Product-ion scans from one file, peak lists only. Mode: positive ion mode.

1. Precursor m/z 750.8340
s [> 30 %] | 102.1284
m [10–30 %] | 371.1642
w [≤ 10 %] | 685.4393 284.2957 157.0844 103.1317 59.0606

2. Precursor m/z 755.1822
s [> 30 %] | 184.0742 102.1284
m [10–30 %] | 685.4393 57.0707
w [≤ 10 %] | 753.5024 715.5522 709.4753 665.4492 621.4230 577.3966 550.6292 533.3703 489.3440 445.3172 371.1642 116.0535

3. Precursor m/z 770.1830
s [> 30 %] | 102.1284
m [10–30 %] | 371.1642
w [≤ 10 %] | 284.2957 157.0844 103.1317 59.0606

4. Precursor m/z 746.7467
s [> 30 %] | 96.9225 80.9486
m [10–30 %] | 216.9246 82.9457
w [≤ 10 %] | 232.8985 218.9217 150.0148 112.8963 98.9198

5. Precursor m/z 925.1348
s [> 30 %] | 184.0742 102.1284
m [10–30 %] | 871.5779 685.4393 57.0707
w [≤ 10 %] | 797.5298 753.5024 715.5522 709.4753 665.4492 621.4230 577.3966 550.6292 533.3703 489.3440 445.3172 116.0535

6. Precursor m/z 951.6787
s [> 30 %] | 102.1284
m [10–30 %] | 871.5785 665.4489
w [≤ 10 %] | 803.6021 753.5021 715.5497 709.4754 621.4231 577.3967 550.6297 533.3703 489.3437 445.3170 401.2909 284.2958 172.1168 103.1317

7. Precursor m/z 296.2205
s [> 30 %] | 74.0970 59.0605

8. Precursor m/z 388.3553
s [> 30 %] | 184.0740 102.1284
m [10–30 %] | 57.0707
w [≤ 10 %] | 371.1642 116.0535

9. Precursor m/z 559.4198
s [> 30 %] | 184.0740 102.1284
w [≤ 10 %] | 550.6293 533.3701 489.3439 445.3175

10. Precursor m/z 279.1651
s [> 30 %] | 185.0777 59.0604
m [10–30 %] | 86.0973
w [≤ 10 %] | 117.0919 97.1024

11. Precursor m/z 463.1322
s [> 30 %] | 184.0743 102.1284
w [≤ 10 %] | 445.3168 371.1648

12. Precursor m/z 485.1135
s [> 30 %] | 184.0742 102.1284
w [≤ 10 %] | 445.3172

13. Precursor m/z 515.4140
s [> 30 %] | 489.3438 445.3168 401.2908
m [10–30 %] | 58.0669
w [≤ 10 %] | 147.0667

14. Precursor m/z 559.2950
s [> 30 %] | 184.0743 102.1284
m [10–30 %] | 57.0706
w [≤ 10 %] | 533.3705 489.3438 445.3168 371.1648 116.0535

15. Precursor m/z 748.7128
s [> 30 %] | 90.9771 80.9486
m [10–30 %] | 226.9533 216.9246 158.9653 106.9514 96.9225 82.9457
w [≤ 10 %] | 242.9270 232.8985 218.9217 112.8963 98.9198

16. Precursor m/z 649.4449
s [> 30 %] | 102.1284
w [≤ 10 %] | 621.4228 577.3967 550.6295 533.3705 489.3438 445.3168 401.2908 284.2960 103.1317

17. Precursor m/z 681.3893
s [> 30 %] | 681.3923 651.3785 621.4232 381.2986 130.1596
m [10–30 %] | 608.3804 578.4014
w [≤ 10 %] | 630.3946 147.0665

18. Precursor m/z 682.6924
s [> 30 %] | 371.1648 157.0844 90.9773 59.0604
m [10–30 %] | 669.4327 625.3972 615.1490 537.3916 357.1492 158.9654 130.1598 107.9676 74.0971
w [≤ 10 %] | 671.5272 542.8423

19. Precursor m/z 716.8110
s [> 30 %] | 102.1284
m [10–30 %] | 709.4754 685.4397 665.4492 371.1648
w [≤ 10 %] | 621.4228 577.3967 550.6295 533.3705 489.3438 445.3168 401.2908 172.1166 157.0844 116.0535 103.1317 83.0615 59.0604

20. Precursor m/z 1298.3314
s [> 30 %] | 903.7443 877.7280
m [10–30 %] | 808.5856 803.6038 797.5304 782.5699 753.5024 709.4754 371.1642 59.0605
w [≤ 10 %] | 1171.7271 1127.7004 1083.6744 1078.2761 995.6208 911.7320 885.5838 867.7127 841.5579 703.5198 681.3923 651.3788 615.1478 520.3276 381.2990 357.1489 90.9774

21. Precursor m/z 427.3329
s [> 30 %] | 184.0743 102.1284
m [10–30 %] | 57.0707

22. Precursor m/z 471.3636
s [> 30 %] | 184.0743
w [≤ 10 %] | 445.3171 371.1642

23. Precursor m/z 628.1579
s [> 30 %] | 184.0743 102.1284
m [10–30 %] | 57.0707
w [≤ 10 %] | 621.4235 577.3970 533.3704 489.3437 445.3171 371.1642 116.0536

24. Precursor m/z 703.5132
s [> 30 %] | 184.0743 102.1284
w [≤ 10 %] | 665.4489 621.4235 577.3970 533.3704 445.3171 371.1642

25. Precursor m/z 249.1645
s [> 30 %] | 184.0743 102.1284
m [10–30 %] | 57.0707
w [≤ 10 %] | 172.1167 116.0536

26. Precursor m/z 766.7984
s [> 30 %] | 216.9246
m [10–30 %] | 232.8985 218.9217 150.0148
w [≤ 10 %] | 219.0285 177.0262 122.9254 120.0045

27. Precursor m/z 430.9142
s [> 30 %] | 184.0743 102.1284
w [≤ 10 %] | 371.1645 172.1167 116.0536

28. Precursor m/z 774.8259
s [> 30 %] | 371.1645 90.9774 59.0606
m [10–30 %] | 723.4885 703.5215 701.5504 681.3930 669.4296 651.3787 625.3980 615.1465 537.3926 381.2993 357.1490 158.9653 107.9672
w [≤ 10 %] | 771.6067 713.4531 671.5262 586.8698

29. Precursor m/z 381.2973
s [> 30 %] | 102.1284
m [10–30 %] | 57.0707
w [≤ 10 %] | 172.1168 116.0536 103.1318

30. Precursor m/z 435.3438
s [> 30 %] | 102.1284
m [10–30 %] | 371.1648
w [≤ 10 %] | 157.0846 103.1318
